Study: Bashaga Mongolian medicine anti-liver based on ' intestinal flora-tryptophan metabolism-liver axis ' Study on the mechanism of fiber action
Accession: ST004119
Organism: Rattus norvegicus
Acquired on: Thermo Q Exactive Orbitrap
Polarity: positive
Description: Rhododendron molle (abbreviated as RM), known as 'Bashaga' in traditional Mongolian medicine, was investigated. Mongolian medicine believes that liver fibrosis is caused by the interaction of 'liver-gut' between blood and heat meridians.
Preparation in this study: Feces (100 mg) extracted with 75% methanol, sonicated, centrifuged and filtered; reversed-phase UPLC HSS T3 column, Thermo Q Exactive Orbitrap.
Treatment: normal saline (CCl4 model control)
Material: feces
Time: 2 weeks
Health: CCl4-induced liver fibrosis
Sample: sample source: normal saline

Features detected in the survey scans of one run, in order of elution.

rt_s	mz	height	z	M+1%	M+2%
269	415.2844	2.0e5	-	-	-
269	359.2046	1.7e5	-	-	-
269	254.2481	1.5e5	-	-	-
269	505.3524	1.4e5	-	-	-
269	447.3473	1.3e5	-	-	-
269	255.1594	1.3e5	-	-	-
271	271.1155	1.2e6	-	-	-
271	815.2883	5.8e5	-	-	-
271	349.2376	5.4e5	-	-	-
271	354.2127	4.8e5	-	-	-
271	200.2466	3.3e5	-	-	-
271	249.1334	2.9e5	-	-	-
271	343.2637	2.5e5	-	-	-
271	394.2269	1.9e5	-	-	-
271	245.1539	1.7e5	-	-	-
271	411.2361	1.6e5	-	-	-
271	121.0652	1.3e5	-	-	-
271	365.2678	1.3e5	-	-	-
273	361.2853	2.1e6	-	-	-
273	114.0918	1.9e6	1	7	-
273	473.3267	1.6e6	1	35	-
273	441.3734	7.5e5	-	-	-
273	110.5222	7.4e5	-	-	-
273	363.2169	7.4e5	-	-	-
273	423.3626	7.2e5	-	-	-
273	487.3053	6.2e5	-	-	-
273	473.3631	5.5e5	-	-	-
273	285.6646	5.4e5	-	-	-
273	833.4661	3.9e5	-	-	-
273	357.1702	3.4e5	-	-	-
273	130.5336	1.6e5	-	-	-
273	563.3566	1.4e5	-	-	-
273	199.1484	1.4e5	-	-	-
273	444.3197	1.4e5	-	-	-
273	112.5198	1.3e5	-	-	-
273	213.9832	1.3e5	-	-	-
275	275.2009	1.2e6	-	-	-
275	427.3213	6.7e5	-	-	-
275	258.2430	6.0e5	-	-	-
275	630.3336	4.1e5	-	-	-
275	416.2466	3.8e5	-	-	-
275	591.2201	3.5e5	-	-	-
275	377.2314	3.4e5	-	-	-
275	635.2873	2.2e5	-	-	-
275	339.2171	1.5e5	-	-	-
275	461.2887	1.4e5	-	-	-
275	338.2411	1.4e5	-	-	-
275	273.2215	1.4e5	-	-	-
275	547.3253	1.4e5	-	-	-
278	163.0392	6.4e5	-	-	-
278	544.3692	2.3e5	-	-	-
278	431.2795	2.0e5	-	-	-
278	201.2354	1.4e5	-	-	-
278	313.2739	1.3e5	-	-	-
280	389.1961	1.7e6	-	-	-
280	333.2427	1.1e6	-	-	-
280	456.2809	9.1e5	-	-	-
280	345.2429	8.7e5	-	-	-
280	269.2113	5.4e5	-	-	-
280	251.2007	5.0e5	-	-	-
280	383.3272	4.7e5	-	-	-
280	461.2362	3.0e5	-	-	-
280	407.2064	2.8e5	-	-	-
280	439.2545	2.5e5	-	-	-
280	177.0914	1.9e5	-	-	-
280	399.2900	1.6e5	-	-	-
282	288.2900	8.6e5	1	17	-
282	327.2320	3.8e5	-	-	-
282	271.2058	3.1e5	-	-	-
282	235.1332	2.1e5	-	-	-
282	112.5200	1.9e5	-	-	-
282	144.1386	1.5e5	-	-	-
284	387.2533	1.8e6	1	25	-
284	165.0914	1.3e6	-	-	-
284	354.1914	9.2e5	-	-	-
284	378.3119	8.8e5	-	-	-
284	421.3102	7.3e5	1	24	-
284	511.1608	5.2e5	-	-	-
284	385.3429	3.8e5	-	-	-
284	293.1863	2.7e5	-	-	-
284	299.2372	2.5e5	-	-	-
284	130.0655	2.0e5	-	-	-
284	512.2712	1.3e5	-	-	-
284	422.2753	1.3e5	-	-	-
286	464.3202	1.1e6	1	36	-
286	405.2638	1.0e6	1	23	-
286	261.1488	5.9e5	-	-	-
286	480.3520	4.1e5	-	-	-
286	319.1907	2.5e5	-	-	-
286	500.3227	1.9e5	-	-	-
286	214.2532	1.8e5	-	-	-
286	667.2362	1.6e5	-	-	-
286	526.2864	1.6e5	-	-	-
286	378.2324	1.5e5	-	-	-
289	423.2748	1.7e6	-	-	-
289	316.2850	9.3e5	1	18	-
289	255.1340	7.5e5	-	-	-
289	446.3090	7.3e5	-	-	-
289	502.2967	6.2e5	-	-	-
289	323.2583	6.1e5	1	25	-
289	487.3423	5.0e5	1	31	-
289	382.2224	3.3e5	-	-	-
289	179.0706	3.1e5	-	-	-
289	351.1994	2.5e5	-	-	-
289	205.1226	2.1e5	-	-	-
289	341.2689	1.8e5	-	-	-
289	225.1488	1.3e5	-	-	-
291	439.3212	2.2e6	1	37	-
291	228.2689	1.7e6	1	16	-
291	419.1704	6.1e5	-	-	-
291	382.3320	4.2e5	-	-	-
291	405.3116	3.8e5	-	-	-
291	381.2619	3.4e5	-	-	-
291	121.0288	2.2e5	-	-	-
291	515.3357	2.1e5	-	-	-
293	228.1961	1.7e6	-	-	-
293	295.2270	1.4e6	-	-	-
293	353.2303	1.3e6	1	21	-
293	413.3741	1.3e6	-	-	-
293	309.2790	1.2e6	1	20	-
293	313.2375	1.1e6	1	20	-
293	475.3424	9.7e5	1	30	-
293	593.3335	7.9e5	1	39	-
293	250.1779	4.3e5	-	-	-
293	232.1335	3.7e5	-	-	-
293	393.3153	2.6e5	-	-	-
293	367.2824	2.5e5	-	-	-
293	231.1383	2.4e5	-	-	-
293	504.3128	2.1e5	-	-	-
293	291.2683	1.9e5	-	-	-
293	130.1542	1.3e5	-	-	-
295	425.3416	2.2e6	1	29	-
295	617.3314	1.7e6	-	-	-
295	473.3635	1.4e6	-	-	-
295	443.3524	1.3e6	1	33	-
295	801.3093	9.7e5	1	41	-
295	407.3311	7.8e5	-	-	-
295	483.3162	5.9e5	-	-	-
295	513.3557	4.3e5	-	-	-
295	441.2829	4.1e5	-	-	-
295	193.1590	3.6e5	-	-	-
295	207.1747	3.6e5	-	-	-
295	505.2987	3.5e5	-	-	-
295	401.1599	2.8e5	-	-	-
295	211.1696	2.6e5	-	-	-
295	600.2868	2.3e5	-	-	-
295	461.3632	2.2e5	-	-	-
295	477.3214	2.1e5	-	-	-
295	197.1175	2.0e5	-	-	-
295	237.1852	2.0e5	-	-	-
295	414.1733	1.9e5	-	-	-
295	517.3153	1.7e5	-	-	-
295	108.0234	1.5e5	-	-	-
297	471.3475	2.0e6	1	35	-
297	363.3008	1.6e6	1	19	-
297	383.2407	1.5e6	-	-	-
297	453.3366	1.3e6	1	31	-
297	485.3263	8.4e5	1	37	-
297	433.3319	8.1e5	1	25	-
297	325.2376	5.8e5	-	-	-
297	385.2375	4.9e5	-	-	-
297	102.5361	4.7e5	-	-	-
297	489.3581	4.1e5	-	-	-
297	467.3158	3.1e5	-	-	-
297	274.1805	2.6e5	-	-	-
297	629.4027	2.4e5	-	-	-
297	167.9822	2.4e5	-	-	-
297	278.2198	2.0e5	-	-	-
297	584.4678	1.4e5	-	-	-
297	337.2526	1.4e5	-	-	-
299	412.2546	2.1e6	-	-	-
299	298.2743	1.6e6	1	22	-
299	280.2637	1.6e6	1	15	-
299	381.3118	6.3e5	-	-	-
299	688.3750	4.9e5	1	33	-
299	307.2271	3.1e5	-	-	-
299	849.3307	2.8e5	-	-	-
299	286.2743	2.1e5	-	-	-
302	295.1906	1.1e6	-	-	-
302	272.2585	5.5e5	-	-	-
302	184.0032	5.4e5	-	-	-
302	195.1020	4.9e5	-	-	-
302	356.2669	4.9e5	-	-	-
302	192.1385	4.8e5	-	-	-
302	412.2913	3.9e5	-	-	-
302	693.3297	2.7e5	-	-	-
302	112.5200	2.2e5	-	-	-
302	252.1233	2.0e5	-	-	-
304	324.2019	1.6e6	1	13	-
304	407.2795	1.3e6	1	26	-
304	653.2569	1.1e6	1	42	-
304	577.2411	1.0e6	-	-	-
304	310.2742	7.7e5	-	-	-
304	404.3273	7.5e5	-	-	-
304	329.1574	5.9e5	-	-	-
304	307.1752	2.9e5	-	-	-
304	357.1698	2.9e5	-	-	-
306	455.3523	2.1e6	1	33	-
306	223.1330	1.3e6	-	-	-
306	437.3414	9.6e5	1	33	-
306	474.3668	5.0e5	-	-	-
308	423.3624	1.5e6	1	32	-
308	598.3377	7.1e5	-	-	-
308	277.1801	6.5e5	-	-	-
308	459.2843	4.9e5	1	38	-
308	437.3029	4.5e5	-	-	-
308	397.3105	4.2e5	-	-	-
308	419.2914	2.5e5	-	-	-
308	225.0297	2.4e5	-	-	-
308	351.2533	2.0e5	-	-	-
308	448.3142	1.5e5	-	-	-
308	313.2737	1.3e5	-	-	-
310	514.3226	1.5e6	-	-	-
310	369.2618	1.0e6	-	-	-
310	362.3265	5.3e5	-	-	-
310	307.2635	4.3e5	-	-	-
310	519.2774	3.8e5	-	-	-
310	403.2476	3.1e5	-	-	-
310	517.3507	2.9e5	-	-	-
310	497.2963	2.9e5	-	-	-
310	419.3295	2.5e5	-	-	-
310	602.4108	2.1e5	-	-	-
312	221.1174	1.9e6	-	-	-
312	321.2579	1.7e6	1	22	-
312	135.1170	1.7e6	-	-	-
312	247.1695	1.6e6	-	-	-
312	167.0131	1.5e6	-	-	-
312	355.1909	1.5e6	-	-	-
312	412.2330	1.5e6	1	28	-
312	243.2108	1.5e6	-	-	-
312	426.2335	1.4e6	-	-	-
312	258.2793	1.4e6	-	-	-
312	207.1382	1.3e6	-	-	-
312	623.2462	1.1e6	1	43	-
312	189.1640	1.1e6	-	-	-
312	215.1796	1.0e6	-	-	-
312	480.3151	9.4e5	-	-	-
312	133.1014	9.3e5	-	-	-
312	329.2686	9.1e5	-	-	-
312	203.1796	8.4e5	-	-	-
312	445.2948	8.4e5	-	-	-
312	181.1224	8.0e5	-	-	-
312	297.2426	7.6e5	-	-	-
312	319.1903	7.4e5	-	-	-
312	195.1382	7.0e5	-	-	-
312	121.1015	6.6e5	-	-	-
312	301.2161	6.4e5	-	-	-
312	233.1538	6.2e5	-	-	-
312	119.0859	6.0e5	-	-	-
312	499.3037	5.8e5	-	-	-
312	201.1640	5.4e5	-	-	-
312	481.2774	5.1e5	-	-	-
312	415.3209	4.9e5	-	-	-
312	584.3277	4.6e5	-	-	-
312	490.2469	4.4e5	-	-	-
312	203.1066	4.3e5	-	-	-
312	485.2876	4.2e5	-	-	-
312	531.3663	4.1e5	-	-	-
312	533.3457	3.8e5	-	-	-
312	467.2774	3.7e5	-	-	-
312	429.2614	3.5e5	-	-	-
312	151.1119	3.2e5	-	-	-
312	151.0752	3.0e5	-	-	-
312	529.3507	2.8e5	-	-	-
312	217.1954	2.8e5	-	-	-
312	222.1125	2.7e5	-	-	-
312	417.3362	2.6e5	-	-	-
312	531.3298	2.5e5	-	-	-
312	189.1275	2.3e5	-	-	-
312	570.3118	2.2e5	-	-	-
312	385.2739	2.2e5	-	-	-
312	175.1120	2.1e5	-	-	-
312	533.3818	2.1e5	-	-	-
312	461.2889	2.0e5	-	-	-
312	421.2577	1.8e5	-	-	-
312	208.0396	1.3e5	-	-	-
315	279.2320	2.2e6	-	-	-
315	357.3021	1.9e6	1	24	-
315	175.1484	1.6e6	-	-	-
315	263.2370	1.2e6	-	-	-
315	235.1694	1.1e6	1	21	-
315	412.2463	1.0e6	1	21	-
315	149.1327	8.6e5	-	-	-
315	125.9866	8.3e5	-	-	-
315	475.3410	8.1e5	-	-	-
315	487.2380	8.0e5	-	-	-
315	229.1952	7.7e5	-	-	-
315	488.2454	7.3e5	-	-	-
315	289.2163	7.2e5	-	-	-
315	357.2490	7.1e5	-	-	-
315	147.1170	7.0e5	-	-	-
315	203.1432	6.3e5	-	-	-
315	261.1850	5.8e5	-	-	-
315	163.1483	5.6e5	-	-	-
315	487.3042	5.6e5	-	-	-
315	487.3419	5.3e5	-	-	-
315	501.3206	4.4e5	-	-	-
315	107.0860	4.1e5	-	-	-
315	257.2264	4.0e5	-	-	-
315	427.2841	3.9e5	-	-	-
315	339.2523	3.7e5	-	-	-
315	205.1589	3.4e5	-	-	-
315	105.0704	3.4e5	-	-	-
315	430.2628	2.8e5	-	-	-
315	169.1225	2.7e5	-	-	-
315	469.2945	2.7e5	-	-	-
315	270.2793	2.5e5	-	-	-
315	431.2775	2.3e5	-	-	-
315	151.0355	2.2e5	-	-	-
315	291.2321	2.1e5	-	-	-
315	229.1589	1.5e5	-	-	-
317	158.1541	1.7e6	-	-	-
317	617.3311	1.4e6	-	-	-
317	875.4760	1.0e6	-	-	-
317	344.3162	9.6e5	-	-	-
317	367.2457	6.7e5	-	-	-
317	223.1693	4.2e5	-	-	-
317	269.1747	1.9e5	-	-	-
317	208.0605	1.8e5	-	-	-
317	104.0308	1.6e5	-	-	-
317	112.9789	1.3e5	-	-	-
319	439.3572	1.4e6	-	-	-
319	504.3120	7.3e5	1	39	-
319	309.2424	5.4e5	-	-	-
319	318.2508	4.5e5	-	-	-
319	445.3314	4.1e5	1	31	-
319	299.2371	2.9e5	-	-	-
319	387.2898	2.6e5	-	-	-
319	440.2651	2.5e5	-	-	-
319	798.5123	1.7e5	-	-	-
321	651.2837	2.0e6	1	33	38
321	225.1486	1.9e6	-	-	-
321	305.1857	1.3e6	-	-	-
321	425.3401	1.3e6	1	39	-
321	455.3158	1.1e6	-	-	-
321	635.3147	1.0e6	-	-	-
321	443.3525	8.7e5	-	-	-
321	156.1206	7.5e5	-	-	-
321	346.6590	7.5e5	-	-	-
321	658.3278	7.1e5	1	45	-
321	110.5222	5.6e5	-	-	-
321	923.4994	5.3e5	-	-	-
321	177.1640	5.0e5	-	-	-
321	328.2847	3.7e5	-	-	-
321	120.0811	3.2e5	-	-	-
321	663.2828	2.3e5	-	-	-
321	686.2522	2.3e5	-	-	-
323	318.1596	1.5e6	2	36	-
323	432.3105	8.5e5	-	-	-
323	593.3328	6.8e5	1	35	-
323	435.3257	5.1e5	-	-	-
323	293.1859	4.5e5	-	-	-
323	751.3718	3.1e5	-	-	-
323	463.3058	1.8e5	-	-	-
325	211.0966	9.9e5	-	-	-
325	473.3262	9.9e5	1	40	-
325	193.0862	9.2e5	-	-	-
325	249.1850	6.0e5	-	-	-
325	541.3580	2.7e5	-	-	-
325	130.1643	1.3e5	-	-	-
328	427.1729	2.2e6	1	26	-
328	558.3850	2.2e6	1	27	-
328	457.3679	1.5e6	1	31	-
328	470.2757	1.2e6	1	28	-
328	252.1232	8.2e5	-	-	-
328	327.2683	6.6e5	-	-	-
328	281.2113	6.5e5	-	-	-
328	746.4168	5.1e5	1	43	-
328	467.3010	5.1e5	-	-	-
328	440.3606	4.5e5	-	-	-
328	563.3397	2.6e5	-	-	-
328	603.3646	2.2e5	-	-	-
328	401.3394	2.1e5	-	-	-
328	573.3167	1.9e5	-	-	-
330	466.3356	2.2e6	1	28	-
330	286.2741	2.2e6	1	17	-
330	413.2667	8.2e5	-	-	-
330	430.3147	5.4e5	-	-	-
330	309.2061	3.3e5	-	-	-
330	281.1749	3.2e5	-	-	-
330	315.2322	2.3e5	-	-	-
330	276.6593	2.1e5	-	-	-
330	349.2374	1.9e5	-	-	-
330	122.0604	1.5e5	-	-	-
330	249.1488	1.4e5	-	-	-
332	443.2887	2.2e6	1	22	-
332	421.3065	1.5e6	1	26	-
332	256.1461	1.3e6	2	44	-
332	501.3211	8.9e5	-	-	-
332	107.0861	8.7e5	-	-	-
332	277.1801	7.6e5	-	-	-
332	475.2518	5.1e5	-	-	-
332	132.0810	4.9e5	-	-	-
332	483.3105	2.9e5	-	-	-
332	414.2999	2.6e5	-	-	-
332	407.2795	2.5e5	-	-	-
332	235.6327	2.1e5	-	-	-
332	456.3556	2.1e5	-	-	-
332	263.1644	2.1e5	-	-	-
332	447.3471	1.4e5	-	-	-
